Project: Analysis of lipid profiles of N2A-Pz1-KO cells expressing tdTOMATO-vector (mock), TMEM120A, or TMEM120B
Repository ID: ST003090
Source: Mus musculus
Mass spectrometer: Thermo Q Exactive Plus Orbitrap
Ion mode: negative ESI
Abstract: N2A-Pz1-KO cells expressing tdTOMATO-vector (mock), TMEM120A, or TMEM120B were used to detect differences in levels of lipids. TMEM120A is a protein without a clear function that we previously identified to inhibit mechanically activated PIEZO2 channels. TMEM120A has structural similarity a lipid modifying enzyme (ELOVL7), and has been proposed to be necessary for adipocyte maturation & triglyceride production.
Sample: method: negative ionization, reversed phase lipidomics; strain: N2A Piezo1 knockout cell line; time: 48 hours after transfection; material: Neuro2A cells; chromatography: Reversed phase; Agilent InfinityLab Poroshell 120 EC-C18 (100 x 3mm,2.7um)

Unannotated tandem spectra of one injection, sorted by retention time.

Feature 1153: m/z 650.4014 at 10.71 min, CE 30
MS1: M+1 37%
strong (>30%): 59.014 141.017
medium (5-30%): 97.031 189.113 219.177 298.312 309.280 439.501 488.118 494.794

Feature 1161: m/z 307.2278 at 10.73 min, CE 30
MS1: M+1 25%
strong (>30%): 307.228
weak (<5%): 97.028 97.033 175.021 258.776 289.029

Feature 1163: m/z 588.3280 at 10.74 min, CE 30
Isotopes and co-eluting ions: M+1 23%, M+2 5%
strong (>30%): 309.280
medium (5-30%): 97.028 196.038 309.244 506.327
weak (<5%): 78.959 97.034 140.011 235.141 287.889 449.395

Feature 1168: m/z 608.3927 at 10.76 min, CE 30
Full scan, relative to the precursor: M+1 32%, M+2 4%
strong (>30%): 97.028 309.279 534.355
medium (5-30%): 97.034 422.259 603.408

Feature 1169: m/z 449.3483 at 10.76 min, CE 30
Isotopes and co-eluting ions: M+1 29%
strong (>30%): 59.014
weak (<5%): 121.030 203.033

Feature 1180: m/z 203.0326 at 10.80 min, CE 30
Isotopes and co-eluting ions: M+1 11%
strong (>30%): 121.030
medium (5-30%): 203.035
weak (<5%): 59.014 97.030

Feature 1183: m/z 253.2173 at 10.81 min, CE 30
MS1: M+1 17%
strong (>30%): 253.217
weak (<5%): 235.206

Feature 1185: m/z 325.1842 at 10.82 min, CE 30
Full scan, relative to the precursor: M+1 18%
strong (>30%): 325.184
weak (<5%): 97.032 183.012 188.914 255.233 299.824

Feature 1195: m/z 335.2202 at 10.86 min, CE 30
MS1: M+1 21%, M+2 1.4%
strong (>30%): 253.217
medium (5-30%): 59.014 335.220

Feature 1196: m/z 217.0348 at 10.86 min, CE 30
strong (>30%): 59.014 217.035
medium (5-30%): 174.993
weak (<5%): 50.991 86.010 97.027 97.032 121.029 157.015 199.025

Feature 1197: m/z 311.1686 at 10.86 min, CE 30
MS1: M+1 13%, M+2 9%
strong (>30%): 311.169
weak (<5%): 59.014 65.923 68.947 68.978 97.031 183.013 277.217 300.006

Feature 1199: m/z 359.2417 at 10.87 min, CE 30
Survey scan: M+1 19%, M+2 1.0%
strong (>30%): 105.017 253.217
medium (5-30%): 59.014 104.021 254.221
weak (<5%): 97.029 194.939 248.893 277.219

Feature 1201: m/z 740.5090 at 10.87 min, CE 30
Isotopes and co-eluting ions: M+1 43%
strong (>30%): 217.145
medium (5-30%): 53.952 59.014 97.031 126.169 190.805 466.329 666.476

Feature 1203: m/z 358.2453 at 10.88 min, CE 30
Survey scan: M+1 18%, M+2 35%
strong (>30%): 104.021 253.217
medium (5-30%): 97.028
weak (<5%): 169.953

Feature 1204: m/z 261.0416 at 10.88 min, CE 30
strong (>30%): 130.017 131.014 217.035 261.042
medium (5-30%): 121.030 129.021 218.031 243.032
weak (<5%): 97.028 178.999

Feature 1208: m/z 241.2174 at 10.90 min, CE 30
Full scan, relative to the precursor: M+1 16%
strong (>30%): 241.217
weak (<5%): 241.269

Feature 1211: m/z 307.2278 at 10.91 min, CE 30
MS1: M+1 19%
strong (>30%): 307.228
weak (<5%): 59.014 97.028 97.033 131.013 175.021 289.031

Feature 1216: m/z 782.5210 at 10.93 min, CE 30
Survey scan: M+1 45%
strong (>30%): 245.176 255.233 708.483
medium (5-30%): 59.014 79.096 97.031 292.177 397.488 678.730 698.954

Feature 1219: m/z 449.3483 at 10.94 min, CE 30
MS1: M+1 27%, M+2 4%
strong (>30%): 59.014
weak (<5%): 203.033

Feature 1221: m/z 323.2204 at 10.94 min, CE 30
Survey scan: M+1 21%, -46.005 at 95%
strong (>30%): 241.217
medium (5-30%): 59.014 323.221
weak (<5%): 97.032

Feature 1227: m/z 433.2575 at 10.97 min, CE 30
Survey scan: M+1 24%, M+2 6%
strong (>30%): 105.017 283.244 327.233
medium (5-30%): 59.014 97.027 97.033 126.170 328.237

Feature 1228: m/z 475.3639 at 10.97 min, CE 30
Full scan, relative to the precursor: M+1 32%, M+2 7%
strong (>30%): 59.014
medium (5-30%): 97.032 112.075
weak (<5%): 79.930 97.027 292.683 300.366 436.658

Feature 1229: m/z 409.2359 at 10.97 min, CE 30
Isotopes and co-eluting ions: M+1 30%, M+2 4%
strong (>30%): 105.017 283.243 303.233 327.233
medium (5-30%): 59.014 97.028 152.996 259.244 304.236 409.234
weak (<5%): 141.032 170.039 403.898

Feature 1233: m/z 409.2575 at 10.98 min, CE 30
strong (>30%): 105.017 303.233 327.232
medium (5-30%): 59.014 152.996 259.243 283.244 304.236
weak (<5%): 74.900 97.029 104.021 172.907 229.198 303.205

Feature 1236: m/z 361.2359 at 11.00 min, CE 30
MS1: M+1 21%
strong (>30%): 279.233
medium (5-30%): 59.014 361.235

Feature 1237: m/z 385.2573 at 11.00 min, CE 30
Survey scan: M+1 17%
strong (>30%): 105.017 279.233 303.233
medium (5-30%): 59.014 104.021 259.243 280.236
weak (<5%): 121.030 303.197

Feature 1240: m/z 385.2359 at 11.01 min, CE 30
strong (>30%): 105.017 279.233 303.233
medium (5-30%): 59.014 104.021 259.243 280.237 385.236
weak (<5%): 97.029

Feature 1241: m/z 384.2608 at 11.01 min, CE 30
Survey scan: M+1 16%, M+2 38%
strong (>30%): 104.021 279.233
weak (<5%): 97.032

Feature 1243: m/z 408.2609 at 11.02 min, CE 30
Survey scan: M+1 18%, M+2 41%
strong (>30%): 104.021 303.233
medium (5-30%): 72.019 259.243
weak (<5%): 59.014 97.031 303.269 304.235 382.010

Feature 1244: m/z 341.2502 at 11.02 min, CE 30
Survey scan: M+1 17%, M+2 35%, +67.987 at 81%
strong (>30%): 279.233
weak (<5%): 97.028 280.236

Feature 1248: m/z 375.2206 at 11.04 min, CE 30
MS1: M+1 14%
strong (>30%): 279.233
medium (5-30%): 97.029
weak (<5%): 59.014 269.250

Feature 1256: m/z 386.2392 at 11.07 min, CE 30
strong (>30%): 59.014 105.017 280.237 304.236
medium (5-30%): 97.029 281.239 303.234 304.202 386.240
weak (<5%): 52.936 53.997 60.924 73.939 156.140 210.878 260.246 262.193 279.232 304.163

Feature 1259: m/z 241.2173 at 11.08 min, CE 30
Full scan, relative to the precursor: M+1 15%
strong (>30%): 241.217
weak (<5%): 241.268

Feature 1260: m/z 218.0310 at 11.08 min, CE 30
strong (>30%): 218.031
weak (<5%): 59.014 60.017 80.104 86.010 87.007 93.974 97.028 97.034 200.021

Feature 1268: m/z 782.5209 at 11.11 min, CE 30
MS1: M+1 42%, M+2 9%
strong (>30%): 245.176 255.233 708.483
medium (5-30%): 59.014 75.873 79.051 97.028 97.033 97.887 146.837 195.964 326.388 632.453

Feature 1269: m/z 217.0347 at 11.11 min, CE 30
strong (>30%): 59.014 217.035
medium (5-30%): 174.992
weak (<5%): 97.030 110.147 121.029 131.964

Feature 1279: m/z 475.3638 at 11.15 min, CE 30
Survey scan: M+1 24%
strong (>30%): 59.014
medium (5-30%): 97.027 97.034
weak (<5%): 116.865

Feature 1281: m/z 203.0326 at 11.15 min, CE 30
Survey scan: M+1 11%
strong (>30%): 121.030
medium (5-30%): 59.014
weak (<5%): 203.035

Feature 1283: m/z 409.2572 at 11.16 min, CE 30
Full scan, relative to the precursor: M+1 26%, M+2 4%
strong (>30%): 105.017 303.233
medium (5-30%): 59.014 152.996 259.243 304.236 327.234
weak (<5%): 104.021 205.197 283.243

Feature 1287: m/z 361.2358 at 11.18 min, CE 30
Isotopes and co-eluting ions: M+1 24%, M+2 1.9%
strong (>30%): 279.233
medium (5-30%): 59.014 361.236

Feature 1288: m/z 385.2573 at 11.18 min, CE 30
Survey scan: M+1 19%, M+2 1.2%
strong (>30%): 105.017 279.233 303.233
medium (5-30%): 59.014 104.021 259.242 280.236
weak (<5%): 97.029 303.198 303.269

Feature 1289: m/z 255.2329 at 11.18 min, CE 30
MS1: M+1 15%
strong (>30%): 255.233
weak (<5%): 97.031 129.056

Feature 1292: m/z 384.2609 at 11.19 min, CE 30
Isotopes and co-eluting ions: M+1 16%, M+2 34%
strong (>30%): 104.021 279.233
medium (5-30%): 71.837
weak (<5%): 57.459 97.033 118.322 138.436 312.497 349.503

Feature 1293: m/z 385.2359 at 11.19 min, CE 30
strong (>30%): 105.017 279.233 303.233
medium (5-30%): 59.014 104.021 259.242 280.236 385.237

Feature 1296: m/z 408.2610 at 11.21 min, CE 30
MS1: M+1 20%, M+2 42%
strong (>30%): 72.075 104.021 303.233
medium (5-30%): 97.028 97.033 259.243

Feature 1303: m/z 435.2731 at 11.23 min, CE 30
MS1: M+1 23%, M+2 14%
strong (>30%): 105.017 152.996 329.249
medium (5-30%): 59.014 97.031 102.010 104.021 330.251 390.707

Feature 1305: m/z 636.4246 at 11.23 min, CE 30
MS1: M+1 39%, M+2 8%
strong (>30%): 337.312
medium (5-30%): 97.032 247.189 356.971 407.429 562.389
weak (<5%): 78.959 217.269

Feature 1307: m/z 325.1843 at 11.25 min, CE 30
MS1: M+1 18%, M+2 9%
strong (>30%): 325.184
weak (<5%): 59.014 65.058 97.031 183.012 279.234

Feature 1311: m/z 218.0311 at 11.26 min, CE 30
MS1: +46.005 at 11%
strong (>30%): 218.031
weak (<5%): 56.048 59.014 86.010 87.006 97.028 99.990 121.030 200.020

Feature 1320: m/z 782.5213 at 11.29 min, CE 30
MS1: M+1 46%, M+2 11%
strong (>30%): 217.144 283.263
medium (5-30%): 59.014 97.027 97.033 245.176 708.484 744.873
weak (<5%): 114.016 190.952 597.480

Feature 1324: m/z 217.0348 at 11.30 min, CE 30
strong (>30%): 59.014 174.992 217.035
medium (5-30%): 97.032
weak (<5%): 50.003 65.021 86.011 97.026 121.030 143.129 154.135
